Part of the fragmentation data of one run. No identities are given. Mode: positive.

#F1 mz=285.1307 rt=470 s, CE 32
m/z: 84.9596,123.0415,137.0576,197.0800,243.1050,256.8826,285.1282
Intensity: 50,30,15,26,14,28,100

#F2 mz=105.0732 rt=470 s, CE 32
m/z: 55.9350,56.9425,72.9372,73.0468,79.0542,86.9526,90.9477,91.0576,102.9478,105.0703
Intensity: 4,8,100,28,5,9,38,24,8,19

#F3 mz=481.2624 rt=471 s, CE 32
m/z: 53.1593,53.4706,128.7116,311.9843,419.8632,481.2622
Intensity: 2,4,2,3,3,100

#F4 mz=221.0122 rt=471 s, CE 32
m/z: 56.9651,84.9599,90.9765,151.0072,161.0129,163.0066,175.0065,193.0194,211.0278,221.0127
Intensity: 28,30,7,8,6,8,7,13,100,17

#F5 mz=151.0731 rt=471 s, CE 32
m/z: 56.9425,72.9372,74.9529,86.9532,88.9685,90.9479,102.9478,104.9635,118.9433,118.9791
Intensity: 15,33,15,37,54,13,17,100,12,29

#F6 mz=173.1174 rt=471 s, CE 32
m/z: 80.9452,98.9558,112.9715,130.9822,141.0027,156.9978,159.0133
Intensity: 9,5,6,5,15,7,100

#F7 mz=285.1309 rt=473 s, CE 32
m/z: 84.9601,123.0411,130.0666,137.0576,197.0768,238.8718,242.9320,256.8829,271.0790,285.1330
Intensity: 65,24,42,20,24,40,34,26,25,100

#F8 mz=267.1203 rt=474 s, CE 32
m/z: 51.8966,84.9594,130.0657,131.0694,156.0838,178.8934,193.0836,222.9909,253.0562
Intensity: 24,24,72,31,21,36,100,27,71

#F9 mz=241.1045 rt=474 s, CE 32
m/z: 84.9596,105.0341,183.9122,201.9217,211.0261,227.0243,227.9373,229.0016,229.9163,241.1079
Intensity: 11,26,100,31,10,28,33,38,11,27

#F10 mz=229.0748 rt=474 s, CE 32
m/z: 84.9599,168.9251,185.0507,186.9317,196.9199,197.0479,204.9416,214.9656,215.0595,218.8684
Intensity: 9,7,8,7,9,31,10,7,100,7

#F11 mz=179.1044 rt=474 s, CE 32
m/z: 72.9375,84.9598,90.9477,104.9626,116.9637,132.9583,132.9796,133.0169,161.0119,179.1062
Intensity: 30,100,22,30,19,58,43,26,62,26

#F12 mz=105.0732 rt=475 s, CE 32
m/z: 56.9426,61.0846,72.9372,73.0468,86.9531,90.9477,91.0574,102.9477,105.0701
Intensity: 11,6,100,18,10,38,16,10,19

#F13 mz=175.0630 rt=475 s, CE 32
m/z: 82.9419,84.9597,98.9596,118.9636,130.0652,132.9790,142.9501,146.9955,158.9917,161.0103
Intensity: 6,5,17,8,26,10,4,6,6,100

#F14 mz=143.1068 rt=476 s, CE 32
m/z: 55.0545,70.0645,84.0434,84.9448,84.9587,98.0599,98.9594,115.0576,118.9548,130.9541
Intensity: 45,36,30,43,53,76,100,35,78,46

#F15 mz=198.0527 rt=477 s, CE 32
m/z: 105.9345,106.9636,117.9337,145.9664,149.9616,151.9639,152.1064,163.9765,169.9739,177.9916
Intensity: 88,44,38,100,56,99,39,38,46,34

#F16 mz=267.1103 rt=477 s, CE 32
m/z: 68.9312,105.0342,193.0842,197.0837,253.0568,253.9902
Intensity: 43,84,100,88,54,47

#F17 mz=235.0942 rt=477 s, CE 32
m/z: 84.9593,95.0864,155.1497,175.0744,188.9688,189.0464,202.9825,207.0564,220.9894,235.0917
Intensity: 27,11,12,26,19,18,19,25,26,100

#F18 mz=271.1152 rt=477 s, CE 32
m/z: 84.9598,105.0334,160.9916,179.0015,197.0119,200.9179,225.0070,225.9943,256.9082,271.1184
Intensity: 41,83,27,67,100,37,47,42,50,41

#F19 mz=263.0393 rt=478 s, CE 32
m/z: 80.9451,84.9599,105.0337,116.9665,174.9005,192.9120,231.0128,248.9004,248.9688,249.0235
Intensity: 11,9,37,10,9,6,29,9,8,100

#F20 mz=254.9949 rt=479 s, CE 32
m/z: 84.9597,105.0336,179.0019,197.0117,222.9220,225.0426,227.0208,240.9367,240.9854,241.0390
Intensity: 15,100,7,7,5,10,5,18,5,12

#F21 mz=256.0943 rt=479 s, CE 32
m/z: 84.9597,105.0333,168.9270,196.9206,197.0124,203.9392,214.9315,224.9201,241.9507,242.9297
Intensity: 39,26,23,98,28,27,47,29,55,100

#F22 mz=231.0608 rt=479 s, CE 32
m/z: 84.9594,105.0337,174.9001,185.0068,192.9100,198.9791,199.0257,203.0174,217.0397,217.0838
Intensity: 10,100,7,7,6,7,16,9,46,6

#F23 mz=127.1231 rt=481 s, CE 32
m/z: 80.9935,82.0651,84.0806,95.0084,99.0035,111.0225,113.0190
Intensity: 5,5,7,16,14,4,100

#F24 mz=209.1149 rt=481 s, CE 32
m/z: 72.9374,84.9597,90.9472,105.0333,130.9789,132.9940,148.9904,158.9734,176.9841,209.1163
Intensity: 16,82,15,20,20,18,19,26,100,96

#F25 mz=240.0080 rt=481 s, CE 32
m/z: 55.9347,84.9591,104.9643,105.0336,181.9156,199.9277,225.9446,225.9952,226.0465,228.0247
Intensity: 13,8,7,100,44,14,11,14,27,10

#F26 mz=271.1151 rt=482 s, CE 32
m/z: 84.9601,105.0340,165.0891,197.0824,200.9190,225.9943,256.9020,257.9060,259.8696,271.1141
Intensity: 18,12,21,8,27,7,34,16,7,100

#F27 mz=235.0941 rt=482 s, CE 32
m/z: 84.9592,179.1065,189.0431,190.9694,202.9767,207.0555,209.1129,220.9860,221.0726,235.0927
Intensity: 8,4,8,4,4,6,3,6,4,100

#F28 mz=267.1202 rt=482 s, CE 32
m/z: 81.0801,84.0134,193.0840,267.1178
Intensity: 7,7,7,100

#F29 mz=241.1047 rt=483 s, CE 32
m/z: 105.0333,176.9859,183.9119,194.9984,201.9230,213.0084,227.0147,227.9392,229.0008,241.1055
Intensity: 39,21,100,98,42,91,65,36,35,33

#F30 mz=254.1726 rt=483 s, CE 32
m/z: 84.9594,163.9770,194.9977,213.0071,239.9905,240.9369,254.1734
Intensity: 2,2,7,6,3,6,100

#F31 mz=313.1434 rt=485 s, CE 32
m/z: 91.0546,149.0232,265.0202,281.0513,283.0316,297.0470,299.0615
Intensity: 26,14,7,23,14,6,100

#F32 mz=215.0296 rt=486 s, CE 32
m/z: 84.9596,168.9241,182.9017,182.9405,182.9985,186.9337,200.9489,201.0136
Intensity: 5,8,6,7,6,6,6,100

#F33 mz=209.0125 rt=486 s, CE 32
m/z: 56.9651,72.9372,84.9597,130.9792,132.9947,148.9900,151.0064,158.9738,176.9849,195.0025
Intensity: 45,11,57,16,32,12,20,23,100,96

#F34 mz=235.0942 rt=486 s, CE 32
m/z: 84.9603,179.1068,188.9690,189.0447,202.9805,207.0578,220.9051,220.9901,221.0730,235.0908
Intensity: 16,12,15,19,12,13,9,13,10,100

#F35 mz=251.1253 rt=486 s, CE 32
m/z: 98.9843,163.1094,188.9698,192.9643,202.9865,206.9418,206.9808,218.9802,236.9912,251.1282
Intensity: 13,13,55,8,10,8,89,47,67,100

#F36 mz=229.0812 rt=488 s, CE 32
m/z: 84.9597,159.0394,186.9284,196.9189,196.9563,204.9381,214.9647,215.0604,218.8680,229.0804
Intensity: 6,6,7,8,6,7,11,18,5,100

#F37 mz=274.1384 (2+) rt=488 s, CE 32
m/z: 84.9598,85.0284,183.9119,220.8807,227.9404,259.9031,260.9027,274.1383,525.2894,526.2932
Intensity: 13,20,7,8,9,28,16,30,100,22

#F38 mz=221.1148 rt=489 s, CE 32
m/z: 84.9603,90.9760,144.9960,161.0126,163.0060,175.0048,179.0237,207.0133,208.9825,221.1159
Intensity: 11,7,2,8,7,6,4,5,3,100

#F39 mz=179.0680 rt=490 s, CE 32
m/z: 72.9371,84.9596,90.9475,104.9631,104.9844,116.9631,132.9590,132.9800,161.0119,179.0665
Intensity: 35,100,25,27,28,25,60,47,64,56

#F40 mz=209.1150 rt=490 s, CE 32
m/z: 84.9599,114.9846,130.9803,132.9955,148.9906,158.9747,162.9922,176.9841,194.9950,209.1167
Intensity: 63,13,26,22,17,31,13,100,19,100

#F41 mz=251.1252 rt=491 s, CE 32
m/z: 84.9602,98.9844,174.9544,188.9692,192.9663,206.9802,218.9792,220.9955,236.9907,251.1278
Intensity: 6,5,8,36,6,57,28,7,41,100

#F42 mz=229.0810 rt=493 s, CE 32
m/z: 84.9599,166.9469,182.9409,186.9315,196.9193,196.9562,204.9395,214.9675,215.0607,229.0792
Intensity: 39,37,35,43,36,37,41,45,80,100

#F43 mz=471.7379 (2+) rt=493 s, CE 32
m/z: 86.0965,110.0715,132.1021,159.0925,245.1845,296.1497,306.1226,324.1442,680.2783,698.2885
Intensity: 100,25,44,9,7,12,7,15,18,13

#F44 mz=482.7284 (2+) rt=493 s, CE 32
m/z: 86.0962,110.0714,159.0919,296.1457,324.1465,419.8519,467.9071,482.7291,641.2976,827.3887
Intensity: 6,86,6,7,6,6,7,100,7,17

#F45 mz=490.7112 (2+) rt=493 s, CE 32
m/z: 68.3544,110.0715,362.6276,377.6278,425.1690,434.1681,434.6614,481.7125,490.7110,719.9367
Intensity: 8,39,10,16,11,41,10,10,100,10

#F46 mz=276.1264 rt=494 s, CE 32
m/z: 52.0748,84.9600,159.0145,208.8864,212.1124,218.8677,236.8819,261.9042,262.9848,276.1248
Intensity: 19,26,24,45,19,30,27,29,24,100

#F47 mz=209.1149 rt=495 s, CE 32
m/z: 84.9597,114.9842,130.9794,132.9946,148.9896,158.9732,162.9920,176.9841,177.0884,209.1156
Intensity: 79,15,21,20,15,30,13,100,14,86

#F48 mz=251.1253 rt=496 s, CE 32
m/z: 98.9845,174.9546,188.9692,192.9649,204.9660,206.9801,218.9801,220.9965,233.0772,236.9905
Intensity: 11,9,62,10,8,100,49,12,10,75

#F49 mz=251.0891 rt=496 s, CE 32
m/z: 98.9841,174.9549,188.9695,192.9642,206.9800,218.9802,220.9960,233.0768,236.9918,251.0882
Intensity: 11,13,55,10,85,42,10,10,64,100

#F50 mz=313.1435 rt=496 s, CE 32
m/z: 91.0545,149.0233,281.0505,283.0295,297.0473,299.0618
Intensity: 26,15,19,13,5,100

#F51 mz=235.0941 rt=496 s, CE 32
m/z: 84.9599,136.0629,145.0176,163.0294,170.9605,188.9676,189.0453,202.9883,207.0552,220.9863
Intensity: 94,45,46,51,43,47,74,53,100,93

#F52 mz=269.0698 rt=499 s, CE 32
m/z: 84.9599,139.0726,144.9978,193.0545,203.2084,211.0623,222.9001,233.1157,240.9078,255.0537
Intensity: 46,27,20,59,19,100,28,20,24,89

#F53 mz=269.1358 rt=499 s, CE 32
m/z: 56.9654,84.9598,139.0734,175.0403,193.0543,211.0655,229.0714,255.0536,269.1396
Intensity: 14,29,17,12,30,44,14,43,100

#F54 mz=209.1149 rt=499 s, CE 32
m/z: 72.9373,84.9599,114.9844,130.9797,132.9956,148.9899,158.9744,176.9848,177.0885,209.1162
Intensity: 10,45,14,20,13,18,18,68,72,100

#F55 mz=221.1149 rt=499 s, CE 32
m/z: 84.9597,90.9768,133.1003,161.0127,163.0065,175.0047,175.1129,179.0225,207.0144,221.1168
Intensity: 41,23,7,23,22,14,7,10,18,100

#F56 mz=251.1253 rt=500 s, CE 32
m/z: 98.9839,174.9532,188.9699,192.9648,204.9646,206.9802,218.9794,220.9950,222.9744,236.9912
Intensity: 13,12,58,10,10,100,44,10,9,66

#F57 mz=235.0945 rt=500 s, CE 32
m/z: 72.9356,84.9599,96.0835,113.9577,179.1068,188.9684,189.0453,202.9839,207.0544,220.9853
Intensity: 31,66,28,38,47,44,60,52,100,95

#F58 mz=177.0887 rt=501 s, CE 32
m/z: 72.9370,84.9598,90.9477,98.9868,100.9580,102.9703,130.9798,132.9947,144.9949,148.9903
Intensity: 5,100,5,7,9,9,8,7,5,5

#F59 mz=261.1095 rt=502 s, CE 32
m/z: 84.9599,135.0132,201.0451,204.9419,218.8704,220.8820,247.0314
Intensity: 100,84,98,30,42,45,45

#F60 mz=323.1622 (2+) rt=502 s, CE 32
m/z: 168.1021,182.1175,190.8723,208.8837,218.8684,220.8850,258.8637,290.9243,308.9396,323.1581
Intensity: 33,40,16,37,32,11,11,12,43,100

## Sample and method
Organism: Homo sapiens
Instrument: Thermo Q Exactive HF-X Orbitrap
Preparation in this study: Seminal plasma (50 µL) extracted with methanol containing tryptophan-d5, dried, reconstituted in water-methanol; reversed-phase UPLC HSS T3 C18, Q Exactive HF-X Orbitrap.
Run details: run type: standard; material: NIST SRM 1950 blood plasma; chromatography: Reversed phase; Acquity UPLC HSS T3 C18 (100 x 2.1mm, 1.8um)
Dataset: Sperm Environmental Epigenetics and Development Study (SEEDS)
